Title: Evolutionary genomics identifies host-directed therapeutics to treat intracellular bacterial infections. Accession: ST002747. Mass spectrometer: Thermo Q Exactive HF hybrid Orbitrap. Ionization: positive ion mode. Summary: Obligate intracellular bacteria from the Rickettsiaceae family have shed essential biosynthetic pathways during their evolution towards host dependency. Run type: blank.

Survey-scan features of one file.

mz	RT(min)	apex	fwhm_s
75.0554	0.86	1.3e5	2
105.0447	1.02	1.2e6	2
102.0913	1.02	7.6e5	2
186.9809	1.02	6.6e5	2
236.0728	1.02	4.1e5	2
170.0269	1.02	3.8e5	3
235.1688	1.02	3.6e5	2
213.2130	1.02	2.8e5	3
214.9712	1.02	2.8e5	2
77.0374	1.02	2.7e5	2
139.9878	1.02	2.5e5	5
125.0709	1.02	1.1e6	2
182.1902	1.02	1.0e6	3
116.1069	1.02	9.9e5	2
153.1021	1.02	7.6e5	2
117.0658	1.02	6.8e5	2
219.1741	1.02	5.8e5	2
152.1181	1.02	3.1e5	2
279.1588	1.02	3.1e5	5
135.0804	1.02	3.1e5	3
97.0760	1.02	2.7e5	3
89.0709	1.02	2.3e5	2
113.1073	1.02	2.3e5	2
112.0505	1.02	1.6e5	2
110.0601	1.02	1.3e5	8
91.0542	1.04	1.2e6	4
111.0917	1.04	1.1e6	2
141.1134	1.04	1.1e6	2
115.0866	1.04	9.2e5	2
116.0818	1.04	9.0e5	2
101.0597	1.04	8.7e5	3
103.0866	1.04	8.2e5	2
107.0703	1.04	7.0e5	4
145.0971	1.04	5.9e5	3
99.0440	1.04	5.4e5	2
89.0597	1.04	5.2e5	3
88.0505	1.04	4.8e5	2
86.0600	1.04	4.0e5	3
144.0655	1.04	4.0e5	3
99.0804	1.04	3.9e5	7
60.0558	1.04	3.8e5	3
70.0652	1.04	3.5e5	22
127.0753	1.04	3.1e5	3
109.0760	1.04	2.6e5	2
97.0396	1.04	2.5e5	3
98.9841	1.04	2.4e5	3
129.1021	1.04	2.4e5	2
104.0706	1.04	2.3e5	4
117.1022	1.04	2.3e5	3
93.0699	1.04	2.1e5	8
127.0865	1.04	1.8e5	2
205.0857	1.04	1.8e5	12
72.0444	1.04	1.7e5	4
84.0444	1.04	1.6e5	2
145.1083	1.04	1.4e5	2
114.0550	1.04	1.3e5	6
211.0965	1.04	9.9e5	2
97.0648	1.04	9.1e5	12
124.0869	1.04	5.8e5	1
200.2006	1.04	5.5e5	1
295.1902	1.04	4.5e5	2
201.1486	1.04	3.5e5	2
186.1851	1.04	2.5e5	2
139.1117	1.04	2.2e5	10
230.0846	1.04	2.2e5	17
171.1016	1.04	2.0e5	3
193.1223	1.04	2.0e5	7
129.0910	1.04	2.0e5	4
204.1231	1.04	1.9e5	2
354.9319	1.04	1.8e5	6
184.1695	1.04	1.7e5	4
128.0706	1.04	1.5e5	14
170.0964	1.04	1.4e5	13
157.1223	1.04	1.4e5	6
300.2896	1.05	1.0e6	2
274.1648	1.05	9.8e5	2
260.1494	1.05	7.9e5	4
172.1695	1.05	7.0e5	2
215.1639	1.05	6.6e5	2
180.1594	1.05	6.4e5	4
308.2946	1.05	5.9e5	2
272.1491	1.05	5.6e5	2
242.2115	1.05	5.4e5	2
207.1591	1.05	5.2e5	3
187.1327	1.05	5.1e5	2
272.2583	1.05	5.0e5	2
343.1878	1.05	4.8e5	2
197.1535	1.05	4.6e5	4
270.2427	1.05	4.4e5	2
526.4312	1.05	4.4e5	2
257.1680	1.05	4.3e5	2
244.1907	1.05	4.1e5	4
392.2278	1.05	3.9e5	3
380.2277	1.05	3.9e5	3
512.4154	1.05	3.8e5	2
364.2328	1.05	3.2e5	3
316.1752	1.05	3.1e5	2
316.2117	1.05	3.0e5	2
196.1590	1.05	3.0e5	21
169.1223	1.05	2.9e5	11
285.2058	1.05	2.9e5	3
253.1794	1.05	2.8e5	5
598.4884	1.05	2.8e5	2
225.1846	1.05	2.6e5	2
271.1538	1.05	2.4e5	3
214.0702	1.05	2.2e5	5
157.0859	1.05	2.2e5	5
318.2274	1.05	2.2e5	2
252.0623	1.05	2.2e5	2
179.1431	1.05	2.0e5	5
138.9953	1.05	2.0e5	5
476.3581	1.05	2.0e5	2
420.2588	1.05	2.0e5	2
267.1588	1.05	2.0e5	3
360.2379	1.05	1.9e5	3
406.2433	1.05	1.8e5	4
306.2789	1.05	1.7e5	2
360.2014	1.05	1.6e5	8
258.1337	1.05	1.6e5	2
105.0699	1.05	1.6e5	6
217.1071	1.05	1.6e5	5
348.2380	1.05	1.4e5	3
195.1014	1.05	1.3e5	5
223.1691	1.05	1.1e5	4
181.1587	1.05	9.4e4	2
155.0701	1.05	9.2e4	6
95.0855	1.06	9.9e5	6
255.2318	1.06	9.3e5	2
175.1481	1.06	7.2e5	2
234.1335	1.06	5.7e5	2
376.2328	1.06	5.5e5	2
288.1805	1.06	5.0e5	2
119.0855	1.06	4.7e5	4
225.1958	1.06	4.2e5	2
370.3314	1.06	3.6e5	3
584.4732	1.06	3.0e5	2
286.1648	1.06	2.8e5	2
229.1934	1.06	2.6e5	2
299.1851	1.06	2.5e5	2
688.4996	1.06	2.3e5	2
362.2171	1.06	2.2e5	5
133.1012	1.06	2.1e5	3
304.2116	1.06	2.1e5	3
408.2229	1.06	1.9e5	2
269.1745	1.06	1.6e5	7
189.0481	1.06	1.6e5	2
283.1901	1.06	1.5e5	3
165.1638	1.06	1.4e5	3
287.1852	1.06	1.0e5	2
272.1855	1.06	8.9e5	2
255.1589	1.06	6.9e5	2
236.1491	1.06	6.9e5	2
250.1785	1.06	5.9e5	2
570.4575	1.06	4.2e5	2
165.0311	1.06	4.0e5	2
302.2326	1.06	3.1e5	2
368.3157	1.06	2.6e5	2
158.1539	1.06	2.5e5	7
107.0855	1.06	2.3e5	4
433.3320	1.06	2.1e5	2
209.1172	1.06	1.9e5	5
288.2169	1.06	1.9e5	3
240.1957	1.06	1.6e5	2
484.3658	1.06	1.6e5	2
221.1534	1.06	1.4e5	6
113.0597	1.07	9.6e5	3
219.1225	1.07	4.9e5	2
311.1851	1.07	4.7e5	3
241.2161	1.07	3.4e5	3
247.2268	1.07	3.2e5	3
260.1857	1.07	2.7e5	4
378.2122	1.07	2.3e5	4
224.1856	1.07	2.2e5	3
590.4258	1.07	2.2e5	2
213.1121	1.07	1.9e5	6
204.1133	1.07	1.9e5	2
253.1432	1.07	1.8e5	5
271.2265	1.07	1.8e5	5
642.5147	1.07	1.4e5	2
191.1429	1.07	1.1e5	5
149.1172	1.08	7.7e5	3
244.2270	1.08	6.8e5	2
386.2534	1.08	5.0e5	2
73.0648	1.08	3.7e5	5
255.1226	1.08	3.3e5	4
225.1118	1.08	2.8e5	3
442.3373	1.08	2.8e5	2
556.4422	1.08	2.5e5	2
628.4988	1.08	2.3e5	2
308.2066	1.08	2.2e5	3
257.1747	1.08	2.1e5	4
276.2320	1.08	2.0e5	2
716.4370	1.08	1.7e5	2
297.2423	1.08	1.7e5	3
166.1437	1.08	1.7e5	2
334.2222	1.08	1.6e5	5
118.1226	1.08	1.1e5	13
177.1271	1.08	8.3e4	4
263.1488	1.08	6.4e5	2
191.1278	1.08	6.0e5	3
